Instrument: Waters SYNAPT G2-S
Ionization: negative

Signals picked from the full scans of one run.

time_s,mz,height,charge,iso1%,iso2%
917,387.287,3.6e2,-,-,-
917,327.254,3.3e2,-,-,-
917,912.607,2.9e2,1,70,-
920,327.218,3.2e2,-,-,-
923,793.656,8.7e2,1,47,-
923,327.182,6.8e2,-,-,-
923,309.207,4.0e2,-,-,-
923,171.103,2.9e2,-,-,-
923,717.570,2.9e2,-,-,-
926,710.667,1.1e3,-,-,-
926,711.670,8.4e2,-,-,-
926,810.718,5.9e2,-,-,-
926,765.579,5.8e2,1,44,-
926,744.660,4.3e2,-,-,-
926,976.856,3.9e2,-,-,-
926,792.708,3.0e2,-,-,-
926,912.607,2.9e2,-,-,-
926,822.716,2.8e2,-,-,-
931,722.668,1.5e3,1,56,-
931,752.677,8.4e2,-,-,-
931,774.676,6.1e2,1,62,-
931,852.693,4.8e2,1,56,-
934,784.703,2.0e3,1,55,-
934,836.734,4.9e2,-,-,-
934,759.620,4.2e2,-,-,-
937,724.682,2.4e3,1,52,-
937,807.670,9.8e2,1,59,-
937,811.723,3.3e2,-,-,-
940,768.708,3.1e3,1,44,14
940,754.691,1.3e3,-,-,-
940,794.724,1.3e3,-,-,-
940,758.678,8.0e2,1,59,38
940,327.191,4.5e2,-,-,-
940,838.749,3.3e2,-,-,-
943,766.694,1.5e3,-,-,-
943,798.720,1.3e3,-,-,-
943,736.683,8.3e2,1,50,-
943,753.680,7.5e2,-,-,-
943,727.662,7.0e2,1,63,-
943,701.646,6.8e2,-,-,-
